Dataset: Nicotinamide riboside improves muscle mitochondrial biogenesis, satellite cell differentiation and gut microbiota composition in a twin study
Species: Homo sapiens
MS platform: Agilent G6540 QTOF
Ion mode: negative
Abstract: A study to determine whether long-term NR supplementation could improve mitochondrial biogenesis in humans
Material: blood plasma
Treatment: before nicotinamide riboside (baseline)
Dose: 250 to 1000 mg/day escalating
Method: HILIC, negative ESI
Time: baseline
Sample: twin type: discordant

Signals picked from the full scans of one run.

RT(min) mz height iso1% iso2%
1.71 342.996 8.7e2 - -
1.71 529.005 8.4e2 - -
1.72 400.989 1.0e3 - -
1.72 612.996 9.0e2 - -
1.72 544.999 9.0e2 - -
1.72 484.993 8.5e2 - -
1.72 360.994 8.4e2 - -
1.73 226.993 1.2e3 - -
1.73 412.989 1.0e3 - -
1.73 590.991 9.6e2 - -
1.73 398.997 9.1e2 - -
1.73 551.001 9.0e2 - -
1.73 801.006 8.9e2 - -
1.73 569.000 8.8e2 - -
1.73 424.995 8.1e2 - -
1.74 518.999 1.1e3 - -
1.74 402.991 9.6e2 - -
1.74 474.993 9.1e2 - -
1.74 446.992 8.9e2 - -
1.74 563.002 8.4e2 - -
1.74 528.997 8.4e2 - -
1.74 611.004 7.9e2 - -
1.75 344.990 1.2e3 - -
1.75 392.990 1.1e3 - -
1.75 628.997 1.0e3 - -
1.75 456.993 1.0e3 - -
1.75 655.001 9.4e2 - -
1.75 497.004 8.7e2 - -
1.75 314.989 8.2e2 - -
1.76 479.000 8.6e2 - -
1.76 556.992 7.8e2 - -
1.77 350.990 1.1e3 - -
1.77 596.996 9.5e2 - -
1.77 432.999 9.2e2 - -
1.77 426.990 9.0e2 - -
1.77 428.992 8.0e2 - -
1.77 388.999 7.9e2 - -
1.77 430.991 7.7e2 - -
1.78 462.998 9.3e2 - -
1.78 499.002 8.7e2 - -
1.78 740.996 8.7e2 - -
1.78 725.002 8.4e2 - -
1.78 417.003 8.0e2 - -
1.78 609.002 7.9e2 - -
1.78 913.005 7.8e2 - -
1.79 448.996 1.0e3 - -
1.79 506.995 9.8e2 - -
1.79 488.998 9.6e2 - -
1.79 602.999 9.6e2 - -
1.79 732.998 7.7e2 - -
1.80 572.999 1.2e3 - -
1.80 454.998 1.1e3 - -
1.80 791.002 8.3e2 - -
1.80 494.999 7.9e2 - -
1.80 671.001 7.7e2 - -
1.80 582.990 7.6e2 - -
1.81 618.996 8.6e2 - -
1.81 330.998 8.3e2 - -
1.82 600.996 1.1e3 - -
1.82 384.993 1.1e3 - -
1.82 526.997 1.0e3 - -
1.82 749.001 8.2e2 - -
1.83 540.994 9.5e2 - -
1.83 250.994 9.5e2 - -
1.83 430.995 9.1e2 - -
1.83 481.000 8.8e2 - -
1.83 1033.994 7.7e2 68 -
1.83 809.008 7.7e2 - -
1.84 439.000 1.1e3 - -
1.84 546.999 1.0e3 - -
1.84 366.996 9.2e2 - -
1.84 228.992 8.8e2 - -
1.84 751.007 8.1e2 - -
1.85 574.999 9.9e2 - -
1.85 651.004 9.7e2 - -
1.85 462.998 8.4e2 - -
1.86 423.000 1.1e3 - -
1.86 564.999 1.1e3 - -
1.86 505.004 1.0e3 - -
1.86 424.990 9.7e2 - -
1.86 446.998 9.6e2 - -
1.86 400.992 9.6e2 - -
1.86 420.993 9.1e2 - -
1.86 404.996 8.4e2 - -
1.86 476.991 8.3e2 - -
1.86 274.995 8.0e2 - -
1.86 682.999 7.9e2 - -
1.86 833.005 7.6e2 - -
1.87 228.038 1.1e3 - -
1.87 370.994 1.1e3 - -
1.87 484.997 1.1e3 - -
1.87 466.997 1.0e3 - -
1.87 649.013 9.4e2 - -
1.87 336.989 9.2e2 - -
1.87 606.999 8.7e2 - -
1.87 672.998 8.5e2 - -
1.87 635.002 8.4e2 - -
1.87 704.999 7.9e2 - -
1.88 458.995 1.1e3 - -
1.88 314.991 1.0e3 - -
1.88 583.000 9.9e2 - -
1.88 661.000 9.3e2 - -
1.88 691.004 9.1e2 - -
1.88 296.997 7.6e2 - -
1.89 528.999 9.8e2 - -
1.89 642.999 8.8e2 - -
1.89 761.004 8.8e2 - -
1.89 797.005 7.8e2 - -
1.89 498.993 7.7e2 - -
1.90 675.001 9.3e2 - -
1.90 417.004 8.7e2 - -
1.90 433.004 8.1e2 - -
1.90 829.008 8.0e2 - -
1.91 438.995 1.1e3 - -
1.91 318.984 1.1e3 - -
1.91 645.002 9.4e2 - -
1.91 697.001 9.1e2 - -
1.91 622.997 8.8e2 - -
1.91 520.993 8.5e2 - -
1.91 699.007 8.2e2 - -
1.92 465.000 1.1e3 - -
1.92 769.009 9.3e2 - -
1.92 334.983 8.9e2 - -
1.92 119.036 8.4e2 - -
1.92 386.996 7.8e2 - -
1.93 504.997 1.1e3 - -
1.93 338.989 9.6e2 - -
1.93 592.993 8.7e2 - -
1.93 723.001 8.7e2 - -
1.93 611.002 8.6e2 - -
1.93 316.991 8.0e2 - -
1.93 481.006 8.0e2 - -
1.93 373.000 7.8e2 - -
1.94 646.998 9.6e2 - -
1.94 496.998 9.0e2 - -
1.94 640.997 8.3e2 - -
1.94 312.991 7.9e2 - -
1.94 594.999 7.7e2 - -
1.95 336.992 8.9e2 - -
1.95 628.991 8.5e2 - -
1.95 620.997 8.3e2 - -
1.95 542.996 7.7e2 - -
1.95 739.004 7.7e2 - -
1.96 597.004 1.0e3 - -
1.96 420.992 1.0e3 - -
1.96 518.996 9.7e2 - -
1.96 406.996 8.9e2 - -
1.96 469.001 8.5e2 - -
1.96 392.986 8.0e2 - -
1.97 420.998 8.7e2 - -
1.97 572.995 8.7e2 - -
1.99 488.994 1.0e3 - -
1.99 298.995 9.9e2 - -
1.99 568.992 9.5e2 - -
1.99 669.000 9.1e2 - -
1.99 683.002 8.8e2 - -
1.99 737.003 8.8e2 - -
1.99 604.995 8.0e2 - -
1.99 414.996 7.8e2 - -
1.99 679.001 7.7e2 - -
2.00 516.996 1.2e3 - -
2.00 370.997 1.0e3 - -
2.00 763.006 8.2e2 - -
2.00 741.003 8.1e2 - -
2.01 536.998 9.7e2 - -
2.01 494.992 8.2e2 - -
2.02 544.996 1.0e3 - -
2.02 341.001 9.6e2 - -
2.02 338.997 9.5e2 - -
2.02 637.005 8.9e2 - -
2.02 562.995 8.2e2 - -
2.02 639.002 8.1e2 - -
2.02 765.006 8.0e2 - -
2.02 354.991 7.9e2 - -
2.03 306.998 1.1e3 - -
2.03 500.993 1.1e3 - -
2.03 677.003 9.2e2 - -
2.03 701.003 8.6e2 - -
2.03 651.003 8.1e2 - -
2.03 512.994 8.0e2 - -
2.05 508.997 1.1e3 - -
2.05 356.996 1.1e3 - -
2.05 564.998 9.6e2 - -
2.05 426.990 9.6e2 - -
2.05 486.999 9.3e2 - -
2.05 530.998 9.2e2 - -
2.05 499.003 8.7e2 - -
2.06 379.000 9.2e2 - -
2.06 416.995 9.1e2 - -
2.06 845.002 9.0e2 - -
2.06 648.993 8.9e2 - -
2.06 402.996 8.8e2 - -
2.06 558.993 8.5e2 - -
2.06 759.006 8.4e2 - -
2.06 662.999 8.1e2 - -
2.06 676.995 8.1e2 - -
2.06 697.003 8.0e2 - -
2.06 576.991 7.9e2 - -
2.06 681.001 7.8e2 - -
2.07 384.991 1.0e3 - -
2.07 450.997 9.9e2 - -
2.07 480.997 8.8e2 - -
2.08 226.993 1.2e3 - -
2.08 619.000 9.8e2 - -
2.08 502.996 9.8e2 - -
2.08 698.996 8.2e2 - -
2.09 394.992 1.0e3 - -
2.09 436.992 9.8e2 - -
2.09 284.998 9.7e2 - -
2.09 460.995 9.1e2 - -
2.09 364.984 8.0e2 - -
2.09 849.006 7.8e2 - -
2.09 412.992 7.7e2 - -
2.10 587.001 9.9e2 - -
2.10 625.003 9.3e2 - -
2.10 410.990 9.1e2 - -
2.10 508.992 8.5e2 - -
2.10 767.003 8.5e2 - -
2.11 522.997 9.8e2 - -
2.11 474.995 9.5e2 - -
2.11 434.998 9.5e2 - -
2.11 577.003 9.4e2 - -
2.11 727.008 9.2e2 - -
2.11 634.996 8.8e2 - -
2.11 781.005 7.9e2 - -
2.12 314.991 1.1e3 - -
2.12 418.990 1.0e3 - -
2.12 388.995 9.9e2 - -
2.12 438.998 9.2e2 - -
2.12 597.004 9.1e2 - -
2.12 825.008 8.3e2 - -
2.12 462.997 7.7e2 - -
2.12 495.002 7.7e2 - -
2.13 332.998 1.1e3 - -
2.13 692.997 8.0e2 - -
2.13 661.007 7.9e2 - -
2.13 404.997 7.9e2 - -
2.13 629.002 7.7e2 - -
2.14 617.000 1.1e3 - -
2.14 598.996 8.6e2 - -
2.14 613.004 8.6e2 - -
2.14 302.987 8.1e2 - -
2.14 320.995 8.0e2 - -
2.14 464.995 7.8e2 - -
2.15 448.994 9.1e2 - -
2.15 642.996 8.4e2 - -
2.15 360.995 8.4e2 - -
2.15 368.986 8.0e2 - -
2.16 556.992 8.4e2 - -
2.16 336.996 8.2e2 - -
2.17 534.996 1.0e3 - -
2.17 341.001 1.0e3 - -
2.17 575.001 8.3e2 - -
2.17 499.002 8.2e2 - -
2.17 432.998 8.0e2 - -
2.18 402.998 9.7e2 - -
2.18 526.995 8.8e2 - -
2.18 226.991 8.2e2 - -
2.18 664.998 8.2e2 43 -
2.19 292.987 9.8e2 - -
2.19 314.989 8.4e2 - -
2.19 362.994 7.6e2 - -
2.20 554.999 1.2e3 - -
2.20 645.000 8.4e2 - -
2.21 320.999 9.5e2 - -
2.21 731.006 9.4e2 - -
2.21 615.003 9.0e2 - -
2.21 755.002 8.5e2 - -
2.21 564.993 7.7e2 - -
2.22 450.993 9.9e2 - -
2.22 733.003 9.0e2 - -
2.22 650.998 8.3e2 - -
2.22 799.004 7.6e2 - -
2.23 552.999 1.0e3 - -
2.23 577.001 8.9e2 - -
2.23 549.004 8.8e2 - -
2.23 593.005 8.4e2 - -
2.23 342.992 8.1e2 - -
2.24 605.003 9.7e2 - -
2.24 250.994 9.3e2 - -
2.24 252.990 8.9e2 - -
2.24 953.012 8.4e2 - -
2.24 468.997 8.2e2 - -
2.25 420.994 1.0e3 - -
2.25 617.002 9.7e2 57 -
2.25 488.997 8.8e2 - -
2.26 465.000 1.1e3 - -
2.26 418.996 1.0e3 - -
2.26 592.993 1.0e3 - -
2.26 466.998 9.9e2 - -
2.26 306.999 9.5e2 - -
2.26 590.999 8.6e2 - -
2.27 424.992 9.4e2 - -
2.27 230.988 8.0e2 - -
2.27 516.996 8.0e2 - -
2.27 360.992 7.6e2 - -
2.28 557.000 9.9e2 - -
2.28 713.001 9.9e2 - -
2.28 667.000 9.1e2 - -
2.28 585.002 9.0e2 - -
2.28 394.986 8.1e2 - -
2.28 632.995 7.9e2 - -
2.28 282.999 7.9e2 - -
2.28 262.991 7.8e2 - -
2.29 352.989 1.1e3 - -
2.29 478.995 1.0e3 - -
2.29 392.989 9.1e2 - -
2.29 749.002 8.6e2 - -
2.29 931.010 8.5e2 - -
2.29 548.995 8.4e2 - -
2.30 566.999 1.0e3 - -
2.30 639.006 1.0e3 - -
2.30 386.992 9.8e2 - -
2.30 572.994 8.7e2 - -
2.30 582.994 8.6e2 - -
2.30 568.998 8.2e2 - -
2.30 641.006 8.2e2 - -
2.30 503.002 8.1e2 - -
2.30 574.989 7.7e2 - -
2.31 578.998 9.0e2 - -
2.31 430.996 8.8e2 - -
2.31 571.000 8.5e2 - -
2.31 314.994 8.4e2 - -
2.31 711.001 7.6e2 - -
2.32 436.997 1.0e3 - -
2.32 434.994 8.7e2 - -
2.32 629.002 7.8e2 - -
2.33 346.995 9.9e2 - -
2.33 599.004 8.7e2 - -
2.33 723.001 7.9e2 - -
2.34 322.994 8.3e2 - -
2.34 338.989 8.2e2 - -
2.34 703.002 7.9e2 - -
2.34 242.989 7.7e2 - -
2.35 250.996 1.0e3 - -
2.35 296.997 9.7e2 - -
2.35 550.994 8.8e2 - -
2.35 341.004 8.1e2 - -
2.35 476.996 8.1e2 - -
2.35 745.000 8.0e2 - -
2.36 456.994 1.1e3 - -
2.36 342.987 1.0e3 - -
2.36 498.995 9.2e2 - -
2.37 614.995 1.0e3 - -
2.37 506.999 9.8e2 - -
2.37 616.994 8.2e2 - -
2.37 656.998 8.1e2 - -
2.38 602.999 9.3e2 - -
2.38 556.990 8.9e2 - -
2.38 552.994 8.9e2 - -
2.38 803.010 8.7e2 - -
2.38 404.993 8.2e2 - -
2.38 274.995 8.1e2 - -
2.38 692.996 8.0e2 - -
2.39 549.005 1.2e3 - -
2.39 589.000 9.5e2 - -
2.40 344.987 1.1e3 - -
2.40 436.988 7.9e2 - -
2.40 611.002 7.9e2 - -
2.40 664.999 7.7e2 - -
2.41 312.990 9.9e2 - -
2.41 486.992 9.7e2 - -
2.41 727.014 9.3e2 - -
2.41 420.993 8.9e2 - -
2.41 617.000 8.8e2 - -
2.41 652.998 8.6e2 - -
2.41 180.989 8.6e2 - -
2.41 711.004 8.6e2 - -
2.41 372.995 7.8e2 - -
2.42 540.995 1.0e3 - -
2.42 565.002 1.0e3 - -
2.42 388.998 9.0e2 - -
2.42 382.997 8.3e2 - -
2.42 332.995 7.7e2 - -
2.43 571.002 8.0e2 - -
2.43 366.996 7.7e2 - -
2.45 438.992 1.2e3 - -
2.45 579.003 8.7e2 - -
2.45 430.995 8.7e2 - -
2.46 590.993 1.0e3 - -
2.46 759.007 8.0e2 - -
2.47 400.993 1.0e3 - -
2.47 573.000 9.5e2 - -
2.47 312.992 8.5e2 - -
2.47 761.002 7.8e2 - -
2.48 390.995 1.1e3 - -
2.48 384.993 1.0e3 - -
2.48 569.005 9.9e2 - -
2.48 518.995 9.8e2 - -
2.48 286.982 9.1e2 - -
2.48 394.989 8.5e2 - -
2.48 486.996 8.4e2 - -
2.48 278.990 8.1e2 - -
2.49 468.996 1.0e3 - -
2.49 338.993 9.8e2 - -
2.49 508.990 9.3e2 - -
2.49 600.992 9.0e2 - -
2.49 648.999 8.7e2 - -
2.49 630.994 8.6e2 - -
2.49 628.997 8.0e2 - -
